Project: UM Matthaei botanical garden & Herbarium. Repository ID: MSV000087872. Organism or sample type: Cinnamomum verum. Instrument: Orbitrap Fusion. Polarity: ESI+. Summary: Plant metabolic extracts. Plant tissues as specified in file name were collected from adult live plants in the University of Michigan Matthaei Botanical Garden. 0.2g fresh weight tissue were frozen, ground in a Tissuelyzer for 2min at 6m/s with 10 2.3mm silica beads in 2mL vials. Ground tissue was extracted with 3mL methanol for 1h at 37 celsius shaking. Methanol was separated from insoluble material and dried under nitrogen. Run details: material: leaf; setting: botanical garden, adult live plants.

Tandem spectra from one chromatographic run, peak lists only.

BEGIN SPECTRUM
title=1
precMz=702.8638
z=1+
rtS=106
226.952 <100.0>;
362.926 <19.7>;
158.964 <15.3>;
90.977 <8.8>;
294.939 <5.3>;
430.915 <4.7>
END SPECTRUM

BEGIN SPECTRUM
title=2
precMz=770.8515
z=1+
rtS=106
226.951 <100.0>;
362.926 <24.8>;
158.964 <14.3>;
430.914 <10.2>;
90.977 <8.6>;
294.940 <6.1>
END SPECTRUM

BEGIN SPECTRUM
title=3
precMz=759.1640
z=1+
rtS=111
417.047 <100.0>;
441.092 <93.6>;
261.028 <57.8>;
321.050 <47.5>;
399.082 <38.3>;
381.069 <37.3>;
279.040 <29.7>;
435.056 <16.4>;
291.040 <14.2>;
351.061 <13.0>;
333.049 <10.2>;
501.111 <9.9>;
273.029 <9.4>;
492.417 <7.9>;
241.908 <7.8>;
586.970 <7.3>;
328.080 <7.1>;
518.520 <6.8>;
243.017 <6.6>;
195.863 <6.5>;
194.988 <5.8>
END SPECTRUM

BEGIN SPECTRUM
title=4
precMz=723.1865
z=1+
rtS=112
441.091 <100.0>;
399.081 <45.0>;
381.070 <44.0>;
261.028 <43.3>;
321.049 <36.6>;
279.039 <19.8>;
291.039 <13.1>;
351.059 <12.1>;
333.049 <6.4>;
273.027 <4.7>;
240.023 <4.3>;
219.018 <4.1>;
243.019 <2.9>;
201.007 <2.8>;
501.114 <2.5>;
231.018 <2.2>;
575.635 <2.1>
END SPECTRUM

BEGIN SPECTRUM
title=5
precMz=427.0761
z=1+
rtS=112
261.028 <100.0>;
279.039 <52.7>;
321.050 <34.6>;
291.039 <22.1>;
427.075 <16.7>;
265.023 <13.9>;
243.017 <13.6>;
201.007 <12.6>;
273.028 <11.2>;
189.007 <11.1>;
219.017 <10.9>;
170.997 <8.4>;
158.996 <6.2>;
351.058 <5.7>;
177.007 <5.1>;
333.050 <4.9>;
237.028 <3.7>;
309.049 <3.6>;
231.018 <3.3>;
399.081 <3.0>;
381.070 <2.3>;
283.035 <2.3>;
337.093 <2.2>;
321.085 <2.2>;
205.003 <2.1>;
98.977 <2.1>;
162.991 <2.1>
END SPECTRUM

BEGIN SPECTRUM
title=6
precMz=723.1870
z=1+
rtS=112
441.090 <100.0>;
261.028 <55.2>;
399.080 <45.8>;
321.047 <39.8>;
381.068 <36.6>;
279.038 <26.5>;
351.059 <23.3>;
291.037 <16.9>;
585.932 <7.8>;
292.010 <7.8>;
62.059 <7.3>;
78.956 <6.8>;
64.020 <5.9>
END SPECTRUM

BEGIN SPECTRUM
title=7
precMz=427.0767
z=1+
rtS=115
261.028 <100.0>;
279.039 <52.7>;
321.049 <42.7>;
427.077 <19.3>;
265.023 <18.6>;
243.019 <15.7>;
291.039 <15.2>;
189.007 <13.6>;
201.007 <12.5>;
219.018 <10.2>;
337.080 <9.8>;
351.062 <9.2>;
237.029 <8.4>;
273.027 <7.2>;
283.037 <6.1>;
402.422 <6.0>;
337.181 <5.8>;
85.866 <4.5>
END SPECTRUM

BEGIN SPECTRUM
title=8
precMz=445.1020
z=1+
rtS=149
399.096 <100.0>;
417.105 <19.1>;
279.055 <16.0>;
255.055 <12.7>;
237.029 <11.5>;
219.018 <9.9>;
337.092 <9.2>;
297.067 <6.5>;
445.106 <5.7>;
337.149 <4.1>;
121.069 <3.8>;
72.896 <2.9>;
53.048 <2.8>;
118.841 <2.7>
END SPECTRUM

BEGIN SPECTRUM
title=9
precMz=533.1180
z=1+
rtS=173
487.112 <100.0>;
373.080 <32.1>;
355.070 <25.2>;
337.076 <3.0>;
337.039 <2.9>;
287.054 <2.8>;
459.163 <2.2>;
295.049 <2.1>
END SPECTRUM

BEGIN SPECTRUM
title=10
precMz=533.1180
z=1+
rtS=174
487.112 <100.0>;
373.081 <28.1>;
355.070 <21.4>;
433.112 <2.4>;
193.922 <2.3>
END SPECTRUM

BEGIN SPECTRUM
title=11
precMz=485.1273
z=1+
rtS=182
485.123 <100.0>;
339.069 <16.0>;
337.013 <10.7>;
352.711 <4.6>;
211.153 <4.5>;
394.317 <4.4>;
168.071 <4.1>;
68.890 <3.8>
END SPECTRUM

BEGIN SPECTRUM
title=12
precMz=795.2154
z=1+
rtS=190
399.096 <100.0>;
435.072 <49.5>;
417.107 <21.5>;
279.055 <4.3>;
255.055 <4.1>;
337.015 <3.6>;
297.065 <2.8>;
336.979 <2.4>;
237.031 <2.4>;
354.045 <2.2>;
647.635 <2.1>
END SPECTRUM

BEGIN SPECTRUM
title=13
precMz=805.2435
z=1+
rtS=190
399.096 <100.0>;
445.102 <41.2>;
417.107 <20.7>;
383.130 <5.0>;
279.054 <4.8>;
255.055 <3.8>;
759.234 <3.4>;
237.027 <3.3>;
219.018 <3.0>;
297.065 <3.0>;
273.064 <2.2>
END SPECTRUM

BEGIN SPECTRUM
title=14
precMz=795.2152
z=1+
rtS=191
399.096 <100.0>;
435.073 <46.5>;
417.108 <20.1>;
337.000 <4.0>;
745.722 <3.7>;
337.037 <3.2>;
297.066 <3.2>;
255.054 <2.9>;
279.053 <2.7>;
503.276 <2.4>;
592.766 <2.2>
END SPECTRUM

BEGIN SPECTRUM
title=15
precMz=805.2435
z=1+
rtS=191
399.097 <100.0>;
445.101 <29.8>;
417.106 <10.2>;
383.132 <7.2>;
279.055 <5.9>;
759.229 <2.7>;
255.054 <2.7>;
774.825 <2.4>
END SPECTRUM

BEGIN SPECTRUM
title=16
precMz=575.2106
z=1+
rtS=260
575.215 <100.0>;
287.055 <21.8>;
336.982 <6.9>;
50.930 <5.1>
END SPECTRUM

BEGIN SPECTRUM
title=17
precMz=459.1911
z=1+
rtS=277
459.190 <100.0>;
431.195 <40.2>;
413.184 <30.4>;
158.997 <15.2>;
237.028 <12.9>;
205.002 <12.4>;
151.075 <11.3>;
177.007 <11.3>;
144.981 <10.8>;
219.018 <9.3>;
265.024 <8.0>;
223.012 <6.1>;
162.991 <5.8>;
371.175 <5.7>;
180.864 <5.3>;
136.899 <4.9>;
252.103 <4.9>;
452.847 <4.8>;
75.087 <4.5>;
163.841 <4.5>;
266.928 <4.5>;
151.039 <4.4>;
147.043 <4.3>;
82.979 <4.1>
END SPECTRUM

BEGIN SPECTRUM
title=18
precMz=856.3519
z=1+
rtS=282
517.181 <100.0>;
499.172 <75.4>;
715.274 <59.1>;
481.161 <32.1>;
683.244 <14.5>;
373.138 <13.6>;
207.065 <11.4>;
467.146 <10.9>;
415.150 <9.9>;
485.153 <9.0>;
457.163 <7.9>;
622.233 <7.9>;
137.060 <7.2>;
535.194 <7.0>;
829.141 <6.5>;
833.314 <6.1>;
334.075 <5.6>
END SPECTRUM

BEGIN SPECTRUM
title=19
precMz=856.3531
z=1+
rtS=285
517.181 <100.0>;
499.173 <71.3>;
481.160 <34.5>;
373.140 <20.0>;
715.272 <17.1>;
622.243 <16.2>;
745.776 <11.5>;
640.248 <9.2>;
415.149 <8.8>;
590.207 <7.9>;
662.740 <7.7>;
336.995 <7.5>;
355.129 <7.1>;
535.186 <6.7>;
397.026 <6.5>;
149.862 <6.4>;
467.146 <6.4>;
207.064 <5.7>;
183.066 <5.6>
END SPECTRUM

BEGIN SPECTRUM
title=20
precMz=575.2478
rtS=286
575.242 <100.0>;
207.065 <47.8>;
206.045 <26.5>;
208.069 <21.1>;
207.047 <10.7>;
175.038 <5.4>;
287.054 <3.7>;
413.245 <3.3>;
369.116 <1.9>;
136.179 <1.8>
END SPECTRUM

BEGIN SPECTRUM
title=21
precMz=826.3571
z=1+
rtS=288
191.070 <100.0>;
209.081 <70.8>;
419.168 <26.2>;
383.151 <25.0>;
181.049 <20.4>;
401.159 <19.8>;
167.070 <17.4>;
177.055 <15.9>;
249.112 <12.1>;
207.065 <12.0>;
427.174 <11.2>;
387.142 <9.8>;
161.060 <8.8>;
247.097 <8.6>;
330.109 <8.1>;
193.086 <7.9>;
181.086 <7.8>;
337.018 <7.8>;
219.101 <7.5>;
149.060 <6.6>;
205.085 <6.1>;
821.853 <5.7>;
359.146 <5.4>
END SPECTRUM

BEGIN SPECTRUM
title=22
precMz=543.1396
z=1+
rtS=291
497.133 <100.0>;
351.061 <34.6>;
219.018 <19.7>;
333.051 <15.1>;
383.102 <14.2>;
237.029 <9.1>;
185.012 <7.8>;
365.094 <7.6>;
158.997 <6.8>;
203.023 <6.4>;
177.008 <5.6>;
207.067 <4.9>;
342.854 <4.4>;
471.278 <4.2>;
301.679 <4.0>;
448.503 <3.9>;
249.029 <3.7>;
201.007 <3.6>;
264.875 <3.5>;
77.005 <3.1>;
66.968 <2.8>
END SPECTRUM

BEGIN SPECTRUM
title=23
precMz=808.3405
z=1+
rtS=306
207.065 <100.0>;
167.070 <16.8>;
369.117 <11.5>;
175.039 <8.6>;
405.192 <7.4>;
193.086 <5.9>;
355.154 <4.6>;
387.180 <4.4>;
351.108 <4.3>;
163.076 <2.7>;
147.044 <2.6>;
181.085 <2.2>;
225.076 <2.1>
END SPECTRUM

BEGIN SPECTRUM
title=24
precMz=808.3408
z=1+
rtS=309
207.065 <100.0>;
167.070 <17.9>;
175.039 <10.2>;
369.119 <8.5>;
405.189 <7.8>;
351.107 <6.0>;
193.086 <5.6>;
387.181 <4.9>;
163.076 <4.5>;
355.154 <3.2>;
147.044 <2.1>
END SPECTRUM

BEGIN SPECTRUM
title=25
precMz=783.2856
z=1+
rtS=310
783.281 <100.0>;
445.186 <28.0>;
207.065 <9.5>;
325.197 <6.5>;
414.915 <5.9>;
94.994 <5.5>;
216.172 <5.2>;
100.916 <5.1>;
97.943 <5.1>
END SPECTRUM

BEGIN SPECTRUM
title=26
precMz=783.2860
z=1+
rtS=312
783.283 <100.0>;
445.184 <31.8>;
207.065 <10.4>;
189.053 <6.2>;
85.116 <4.0>
END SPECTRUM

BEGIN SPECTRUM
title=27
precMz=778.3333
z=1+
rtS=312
177.055 <100.0>;
207.065 <43.2>;
167.070 <21.3>;
405.190 <8.3>;
339.107 <7.9>;
193.087 <7.6>;
137.060 <6.0>;
375.182 <5.6>;
191.070 <5.6>;
332.284 <5.4>;
331.318 <5.0>;
605.872 <5.0>;
68.943 <4.5>
END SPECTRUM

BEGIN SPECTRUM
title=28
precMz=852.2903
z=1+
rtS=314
191.070 <100.0>;
256.064 <57.5>;
151.039 <35.5>;
209.081 <34.1>;
387.143 <24.6>;
263.092 <16.8>;
167.071 <10.4>;
355.116 <9.5>;
181.050 <9.5>;
137.060 <8.6>;
210.059 <7.4>;
337.080 <7.1>;
254.050 <7.0>;
337.044 <7.0>;
177.054 <6.7>;
149.060 <6.0>;
417.155 <5.6>;
233.082 <5.4>;
235.096 <5.1>;
131.050 <5.0>;
181.086 <4.9>;
193.086 <4.8>;
163.075 <3.6>;
720.185 <3.4>;
216.980 <3.3>;
83.919 <2.5>;
59.943 <2.4>
END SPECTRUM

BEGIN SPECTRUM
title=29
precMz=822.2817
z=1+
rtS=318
191.070 <100.0>;
256.064 <72.7>;
151.039 <54.0>;
387.143 <41.0>;
263.091 <23.2>;
137.060 <15.7>;
355.118 <12.3>;
167.070 <11.9>;
210.058 <10.4>;
181.050 <9.6>;
254.048 <9.3>;
147.044 <6.8>;
209.081 <6.7>;
153.056 <4.9>;
559.550 <4.6>;
169.112 <3.9>;
63.022 <3.3>;
59.954 <3.2>
END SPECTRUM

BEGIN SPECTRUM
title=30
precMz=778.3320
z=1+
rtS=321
177.055 <100.0>;
167.070 <45.4>;
405.192 <37.2>;
355.153 <16.3>;
193.086 <15.5>;
387.181 <13.5>;
163.075 <9.9>;
207.065 <8.8>;
145.028 <7.6>;
593.061 <6.7>;
512.869 <5.4>;
156.803 <5.1>;
273.323 <4.8>;
272.907 <4.7>;
264.084 <4.7>;
179.070 <4.7>;
168.919 <4.5>;
132.149 <4.2>;
90.091 <4.0>
END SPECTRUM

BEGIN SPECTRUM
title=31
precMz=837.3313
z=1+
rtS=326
837.329 <100.0>;
640.249 <16.7>;
457.185 <13.0>;
189.052 <12.4>;
310.024 <8.4>;
180.121 <7.5>;
388.345 <7.3>;
386.132 <7.3>;
592.329 <7.0>;
458.725 <6.6>;
658.096 <6.5>;
636.676 <6.3>;
158.180 <6.3>;
219.784 <6.1>;
278.774 <5.5>
END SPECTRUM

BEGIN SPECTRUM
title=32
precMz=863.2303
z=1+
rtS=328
383.101 <100.0>;
425.111 <78.5>;
365.091 <40.9>;
407.100 <32.5>;
451.091 <22.5>;
237.028 <21.9>;
219.018 <20.7>;
347.079 <14.8>;
261.028 <14.6>;
203.023 <11.7>;
207.065 <11.3>;
185.011 <10.0>;
281.069 <10.0>;
448.127 <9.2>;
213.008 <8.5>;
446.911 <8.2>;
436.432 <7.6>;
708.671 <7.3>;
498.332 <6.5>;
344.863 <6.4>
END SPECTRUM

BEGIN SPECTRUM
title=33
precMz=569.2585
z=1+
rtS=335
569.252 <100.0>;
317.083 <63.0>;
275.161 <43.6>;
337.113 <11.4>;
337.076 <11.0>;
533.577 <7.1>;
522.686 <6.9>;
564.608 <6.2>;
153.994 <6.0>;
551.857 <5.8>;
525.108 <5.5>;
75.049 <5.4>;
138.130 <5.1>;
144.118 <5.0>;
60.996 <4.9>
END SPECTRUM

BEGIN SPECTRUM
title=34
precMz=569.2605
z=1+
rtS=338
569.254 <100.0>;
317.084 <68.8>;
275.161 <25.6>;
335.095 <12.3>;
177.054 <10.2>;
337.151 <7.0>;
337.118 <4.4>;
543.263 <4.4>;
86.940 <4.0>
END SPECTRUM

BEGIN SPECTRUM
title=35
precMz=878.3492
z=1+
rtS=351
207.065 <100.0>;
383.149 <31.2>;
413.159 <10.2>;
519.200 <6.6>;
175.039 <5.6>;
365.139 <3.7>;
395.148 <2.0>
END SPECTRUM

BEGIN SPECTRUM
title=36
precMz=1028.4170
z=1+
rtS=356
533.217 <100.0>;
545.218 <27.7>;
137.059 <23.7>;
669.268 <21.9>;
339.123 <16.7>;
337.159 <14.2>;
351.122 <11.1>;
163.075 <10.0>;
325.106 <9.0>;
371.147 <8.8>;
297.114 <8.6>;
207.066 <8.0>;
179.070 <8.0>;
309.113 <6.5>;
327.122 <6.3>;
657.262 <6.0>;
559.290 <5.3>;
177.055 <5.3>;
587.670 <5.0>;
329.138 <4.9>;
337.117 <4.8>;
370.146 <4.7>;
383.315 <4.4>
END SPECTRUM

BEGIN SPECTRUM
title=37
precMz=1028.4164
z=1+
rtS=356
533.217 <100.0>;
545.216 <20.7>;
337.156 <19.8>;
137.060 <16.8>;
669.268 <15.4>;
325.106 <14.6>;
339.121 <11.5>;
657.269 <10.5>;
207.066 <8.8>;
745.826 <8.8>;
337.113 <7.8>;
191.070 <7.6>;
513.194 <7.5>;
309.112 <7.3>;
271.748 <6.5>;
139.092 <6.4>;
441.082 <6.3>;
625.771 <6.3>;
120.134 <6.1>;
120.125 <6.0>;
104.853 <5.1>
END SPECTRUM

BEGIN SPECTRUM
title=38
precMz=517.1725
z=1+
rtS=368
177.055 <100.0>;
137.060 <20.9>;
179.070 <16.4>;
145.028 <8.2>;
261.076 <5.7>;
337.192 <4.6>;
517.176 <3.9>;
285.076 <3.9>;
243.064 <3.4>;
459.221 <2.9>;
215.071 <2.8>;
233.080 <2.7>;
284.164 <2.6>;
482.098 <2.4>;
74.930 <2.2>;
65.044 <2.0>
END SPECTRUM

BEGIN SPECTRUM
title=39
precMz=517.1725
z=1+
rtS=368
177.055 <100.0>;
137.060 <22.0>;
179.070 <12.3>;
337.178 <8.5>;
145.029 <7.6>;
215.071 <3.8>;
207.066 <3.7>;
261.077 <3.7>;
517.178 <3.5>;
344.140 <3.2>;
147.045 <3.1>;
172.060 <2.8>;
316.122 <2.8>;
247.151 <2.7>;
217.009 <2.5>;
98.914 <2.4>;
172.822 <2.3>;
61.888 <2.3>
END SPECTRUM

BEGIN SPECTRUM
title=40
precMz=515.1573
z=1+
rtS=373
207.065 <100.0>;
177.055 <85.7>;
147.044 <71.4>;
175.039 <14.3>;
337.208 <10.8>;
145.029 <8.9>;
337.166 <7.6>;
471.308 <4.8>;
225.270 <4.3>;
341.196 <4.2>;
308.209 <3.9>;
119.050 <3.8>;
84.077 <3.5>
END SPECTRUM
